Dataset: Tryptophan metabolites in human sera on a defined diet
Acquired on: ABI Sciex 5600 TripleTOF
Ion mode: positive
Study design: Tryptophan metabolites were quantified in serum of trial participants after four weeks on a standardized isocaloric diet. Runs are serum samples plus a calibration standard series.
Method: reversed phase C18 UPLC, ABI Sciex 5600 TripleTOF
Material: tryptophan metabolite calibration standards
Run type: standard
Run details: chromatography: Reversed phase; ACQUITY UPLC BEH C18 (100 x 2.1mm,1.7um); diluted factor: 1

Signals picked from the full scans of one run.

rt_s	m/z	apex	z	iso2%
212	445.179	1.2e2	-	-
212	203.994	9.9e1	-	-
214	213.946	1.4e2	-	-
214	290.893	1.2e2	-	-
214	373.147	1.1e2	-	-
214	141.107	1.0e2	-	-
214	186.008	1.0e2	-	-
214	104.962	9.3e1	-	-
214	129.966	8.9e1	-	-
216	143.123	6.7e1	-	-
219	284.241	1.6e2	-	-
219	157.100	1.0e2	-	-
219	244.914	9.1e1	-	-
219	114.065	4.4e1	-	-
223	196.908	1.9e2	-	-
223	155.986	1.4e2	-	-
223	211.133	1.2e2	-	-
223	141.995	9.7e1	-	-
223	217.183	9.2e1	-	-
223	235.123	8.1e1	-	-
223	160.113	7.8e1	-	-
223	182.102	7.5e1	-	-
223	137.978	7.5e1	-	-
223	135.093	7.0e1	-	-
223	133.040	6.6e1	-	-
223	189.980	6.3e1	-	-
223	229.244	5.6e1	-	-
226	201.031	1.4e2	-	-
226	171.127	1.1e2	-	-
226	193.938	8.8e1	-	-
226	168.122	7.7e1	-	-
226	230.918	7.6e1	-	-
226	219.925	6.2e1	-	-
228	245.883	2.0e2	-	-
228	253.984	2.0e2	-	-
228	212.906	1.9e2	-	-
228	239.263	1.7e2	-	-
228	465.507	1.5e2	-	-
228	174.001	1.3e2	-	-
228	202.130	1.1e2	-	-
228	164.090	9.5e1	-	-
228	172.879	9.5e1	-	-
228	171.164	9.4e1	-	-
228	148.993	9.3e1	-	-
228	147.967	9.3e1	-	-
228	188.075	8.1e1	-	-
228	123.129	7.5e1	-	-
228	143.951	7.1e1	-	-
230	119.967	1.0e2	-	-
230	190.127	9.6e1	-	-
232	126.067	2.2e2	-	-
232	220.207	1.8e2	-	-
232	355.116	1.8e2	-	-
232	183.129	1.8e2	-	-
232	132.976	1.7e2	-	-
232	137.076	1.7e2	-	-
232	93.078	1.3e2	-	-
232	165.083	1.3e2	-	-
232	123.092	1.3e2	-	-
232	156.118	1.3e2	-	-
232	116.081	1.2e2	-	-
232	139.977	1.2e2	-	-
232	108.972	1.2e2	-	-
232	147.038	1.1e2	-	-
232	147.058	9.8e1	-	-
232	177.074	9.8e1	-	-
232	237.898	9.5e1	-	-
232	184.119	9.5e1	-	-
232	122.072	9.4e1	-	-
232	91.513	9.2e1	-	-
232	314.190	8.9e1	-	-
232	186.131	8.5e1	-	-
232	107.095	8.4e1	-	-
232	145.049	7.4e1	-	-
232	85.035	7.2e1	-	-
232	187.004	6.9e1	-	-
232	175.057	6.2e1	-	-
232	237.941	5.9e1	-	-
235	217.027	2.1e2	-	-
235	139.125	1.8e2	-	-
235	187.977	1.4e2	-	-
235	197.935	1.3e2	-	-
235	61.012	1.3e2	-	-
235	271.295	1.0e2	-	-
235	85.002	8.8e1	-	-
235	144.999	7.8e1	-	-
235	237.966	7.7e1	-	-
235	68.999	6.9e1	-	-
235	156.080	6.8e1	-	-
235	74.066	6.3e1	-	-
235	57.938	5.9e1	-	-
235	281.084	5.7e1	-	-
235	71.054	5.5e1	-	-
237	194.139	2.1e2	-	-
237	223.933	2.0e2	-	-
237	124.099	1.9e2	-	-
237	99.957	1.6e2	-	-
237	151.094	1.6e2	-	-
237	102.100	1.5e2	-	-
237	278.943	1.4e2	-	-
237	185.117	1.4e2	-	-
237	210.962	1.4e2	-	-
237	200.098	1.3e2	-	-
237	135.940	1.3e2	-	-
237	234.891	1.2e2	-	-
237	184.980	1.2e2	-	-
237	104.080	1.1e2	-	-
237	227.166	1.0e2	-	-
237	136.126	8.4e1	-	-
237	96.668	7.2e1	-	-
242	98.992	2.1e2	-	-
242	138.993	2.0e2	-	-
242	151.130	1.9e2	-	-
242	96.052	1.9e2	-	-
242	100.941	1.8e2	-	-
242	258.128	1.8e2	-	-
242	225.116	1.8e2	-	-
242	167.096	1.7e2	-	-
242	166.106	1.7e2	-	-
242	115.017	1.7e2	-	-
242	384.352	1.7e2	-	-
242	102.963	1.7e2	-	-
242	179.127	1.7e2	-	-
242	147.129	1.6e2	-	-
242	122.093	1.6e2	-	-
242	155.099	1.6e2	-	-
242	197.982	1.6e2	-	-
242	139.054	1.5e2	-	-
242	160.016	1.5e2	-	-
242	139.090	1.5e2	-	-
242	140.977	1.3e2	-	-
242	100.119	1.2e2	-	-
242	223.090	1.2e2	-	-
242	196.936	1.1e2	-	-
242	114.065	1.1e2	-	-
242	127.090	1.1e2	-	-
242	105.044	1.0e2	-	-
242	223.970	9.2e1	-	-
242	131.942	8.5e1	-	-
242	111.128	7.8e1	-	-
244	179.091	9.9e1	-	-
244	199.133	6.0e1	-	-
244	217.184	5.4e1	-	-
246	286.952	9.8e1	-	-
246	193.117	7.6e1	-	-
246	121.076	6.2e1	-	-
246	199.120	4.0e1	-	-
251	171.167	1.1e2	-	-
251	247.919	7.3e1	-	-
251	200.111	6.2e1	-	-
251	150.948	5.3e1	-	-
253	128.084	6.2e1	-	-
255	80.029	5.3e1	-	-
258	186.130	5.0e1	-	-
260	283.209	1.9e2	-	-
260	253.939	1.0e2	-	-
260	236.201	1.0e2	-	-
260	212.118	9.5e1	-	-
260	355.155	6.0e1	-	-
262	305.194	1.5e2	-	-
262	138.106	5.4e1	-	-
265	225.285	2.2e2	-	-
265	182.983	2.1e2	-	-
265	372.151	2.1e2	-	-
265	187.080	1.9e2	-	-
265	279.192	1.8e2	-	-
265	258.128	1.8e2	-	-
265	245.918	1.7e2	-	-
265	169.108	1.7e2	-	-
265	130.100	1.7e2	-	-
265	141.082	1.5e2	-	-
265	413.321	1.4e2	-	-
265	225.938	1.3e2	-	-
265	182.101	1.2e2	-	-
265	127.091	1.1e2	-	-
265	223.087	1.1e2	-	-
265	179.005	9.9e1	-	-
265	197.148	9.0e1	-	-
265	115.087	8.3e1	-	-
265	162.989	7.9e1	-	-
265	223.196	7.8e1	-	-
265	168.121	7.7e1	-	-
265	180.087	7.6e1	-	-
265	177.001	7.1e1	-	-
267	209.965	1.4e2	-	-
267	163.129	7.4e1	-	-
267	127.987	5.5e1	-	-
269	133.042	7.2e1	-	-
269	183.947	7.0e1	-	-
272	99.957	1.4e2	-	-
272	165.108	6.3e1	-	-
274	217.029	2.0e2	-	-
274	171.099	2.0e2	-	-
274	141.997	2.0e2	-	-
274	196.936	1.9e2	-	-
274	215.997	1.9e2	-	-
274	86.067	1.8e2	-	-
274	143.050	1.8e2	-	-
274	120.093	1.7e2	-	-
274	207.973	1.7e2	-	-
274	167.127	1.6e2	-	-
274	127.971	1.6e2	-	-
274	174.001	1.5e2	-	-
274	169.114	1.5e2	-	-
274	152.084	1.4e2	-	-
274	234.893	1.4e2	-	-
274	226.984	1.4e2	-	-
274	135.939	1.1e2	-	-
274	113.072	1.1e2	-	-
274	141.109	9.6e1	-	-
274	224.097	8.6e1	-	-
274	118.974	7.6e1	-	-
274	155.085	7.2e1	-	-
274	137.145	6.8e1	-	-
276	195.141	1.1e2	-	-
276	162.989	6.2e1	-	-
278	223.933	1.5e2	-	-
278	157.101	1.3e2	-	-
278	185.114	1.2e2	-	-
278	191.126	7.9e1	-	-
278	95.058	6.4e1	-	-
281	253.210	8.8e1	-	-
283	115.952	1.9e2	-	-
283	155.988	1.7e2	-	-
283	132.976	1.6e2	-	-
283	121.111	1.6e2	-	-
283	137.076	1.6e2	-	-
283	225.116	1.6e2	-	-
283	141.106	1.5e2	-	-
283	194.140	1.5e2	-	-
283	276.943	1.5e2	-	-
283	195.122	1.4e2	-	-
283	128.081	1.3e2	-	-
283	127.983	1.3e2	-	-
283	163.093	1.3e2	-	-
283	139.977	1.2e2	-	-
283	158.170	1.2e2	-	-
283	173.981	1.0e2	-	-
283	142.101	1.0e2	-	-
283	143.004	1.0e2	-	-
283	286.957	8.5e1	-	-
283	81.944	6.4e1	-	-
283	99.090	4.2e1	-	-
285	245.885	1.4e2	-	-
285	245.913	1.4e2	-	-
285	305.194	1.1e2	-	-
285	83.056	1.1e2	-	-
285	278.939	1.1e2	-	-
285	85.001	9.1e1	-	-
285	68.999	8.7e1	-	-
285	230.919	7.0e1	-	-
285	57.938	6.5e1	-	-
285	88.082	5.9e1	-	-
285	183.952	5.5e1	-	-
285	137.977	5.4e1	-	-
285	175.134	4.0e1	-	-
288	199.126	2.2e2	-	-
288	124.052	2.1e2	-	-
288	138.995	2.1e2	-	-
288	153.107	2.1e2	-	-
288	100.941	1.8e2	-	-
288	135.008	1.7e2	-	-
288	184.117	1.7e2	-	-
288	259.919	1.7e2	-	-
288	100.084	1.7e2	-	-
288	154.103	1.6e2	-	-
288	122.093	1.5e2	-	-
288	131.964	1.4e2	-	-
288	280.130	1.4e2	-	-
288	179.005	1.4e2	-	-
288	111.091	1.3e2	-	-
288	111.126	1.3e2	-	-
288	143.949	1.3e2	-	-
288	96.052	1.2e2	-	-
288	198.138	1.2e2	-	-
288	147.967	1.1e2	-	-
288	79.060	8.3e1	-	-
288	132.115	7.2e1	-	-
290	270.312	1.1e2	-	-
290	153.071	1.1e2	-	-
290	197.933	9.5e1	-	-
290	104.961	8.1e1	-	-
290	245.163	7.5e1	-	-
290	105.943	7.1e1	-	-
290	160.114	5.3e1	-	-
290	56.945	4.3e1	-	-
290	161.114	4.2e1	-	-
292	155.097	2.0e2	-	-
292	139.089	2.0e2	-	-
292	225.144	1.9e2	-	-
292	156.119	1.7e2	-	-
292	113.045	1.4e2	-	-
292	151.091	1.3e2	-	-
292	132.016	1.2e2	-	-
292	133.979	1.1e2	-	-
292	127.971	1.1e2	-	-
292	156.084	9.7e1	-	-
292	251.198	9.4e1	-	-
292	75.050	8.9e1	-	-
292	163.015	8.8e1	-	-
292	153.145	8.7e1	-	-
297	192.970	1.8e2	-	-
297	237.940	1.2e2	-	-
297	119.967	1.0e2	-	-
297	144.976	9.3e1	-	-
297	187.980	8.3e1	-	-
297	227.227	4.6e1	-	-
301	158.134	2.0e2	-	-
301	169.106	1.8e2	-	-
301	185.004	1.7e2	-	-
301	174.131	1.7e2	-	-
301	148.109	1.7e2	-	-
301	260.918	1.6e2	-	-
301	172.010	1.5e2	-	-
301	172.117	1.5e2	-	-
301	214.920	1.4e2	-	-
301	143.095	1.3e2	-	-
301	160.979	1.3e2	-	-
301	175.057	1.3e2	-	-
301	162.991	1.2e2	-	-
301	170.099	1.2e2	-	-
301	116.081	1.1e2	-	-
301	268.136	1.0e2	-	-
301	381.330	1.0e2	-	-
301	245.107	9.9e1	-	-
301	171.165	9.7e1	-	-
301	165.109	8.8e1	-	-
301	136.126	8.6e1	-	-
301	215.916	8.0e1	-	-
301	184.984	7.4e1	-	-
301	107.059	6.6e1	-	-
301	100.122	6.4e1	-	-
306	155.019	2.2e2	-	-
306	137.980	2.2e2	-	-
306	191.958	2.2e2	-	-
306	245.920	2.2e2	-	-
306	98.992	2.2e2	-	-
306	144.973	2.2e2	-	-
306	183.124	2.2e2	-	-
306	116.937	2.2e2	-	-
306	87.951	2.1e2	-	-
306	137.109	2.1e2	-	-
306	184.981	2.0e2	-	-
306	128.083	2.0e2	-	-
306	178.141	1.9e2	-	-
306	165.081	1.8e2	-	-
306	95.981	1.8e2	-	-
306	151.125	1.7e2	-	-
306	143.049	1.7e2	-	-
306	279.189	1.7e2	-	-
306	185.007	1.6e2	-	-
306	297.296	1.5e2	-	-
306	253.939	1.4e2	-	-
306	139.053	1.4e2	-	-
306	199.190	1.4e2	-	-
306	192.160	1.4e2	-	-
306	209.966	1.3e2	-	-
306	113.072	1.3e2	-	-
306	147.059	1.2e2	-	-
306	372.144	1.2e2	-	-
306	82.020	1.1e2	-	-
306	179.127	1.1e2	-	-
306	133.961	1.0e2	-	-
306	253.212	9.5e1	-	-
306	96.669	8.8e1	-	-
306	197.150	8.4e1	-	-
306	145.050	7.7e1	-	-
306	104.965	7.1e1	-	-
308	331.926	7.6e1	-	-
311	169.115	1.2e2	-	-
311	131.131	1.1e2	-	-
311	258.129	9.7e1	-	-
313	465.513	1.6e2	-	-
315	371.364	1.8e2	-	-
315	127.978	1.8e2	-	-
315	185.947	1.7e2	-	-
315	181.108	1.6e2	-	-
315	185.135	1.4e2	-	-
315	286.953	1.3e2	-	-
315	168.935	1.2e2	-	-
315	278.943	1.2e2	-	-
315	126.105	1.1e2	-	-
315	373.149	1.1e2	-	-
315	271.298	8.3e1	-	-
315	211.168	7.8e1	-	-
315	145.113	6.4e1	-	-
318	211.131	7.0e1	-	-
320	79.005	1.1e2	-	-
320	370.882	9.1e1	-	-
320	133.961	4.4e1	-	-
322	336.172	1.2e2	-	-
322	206.047	1.1e2	-	-
322	207.971	8.3e1	-	-
322	223.121	7.7e1	-	-
324	171.098	1.0e2	-	-
324	223.194	1.0e2	-	-
324	209.961	7.7e1	-	-
324	207.199	7.6e1	-	-
324	174.098	7.3e1	-	-
324	244.993	5.5e1	-	-
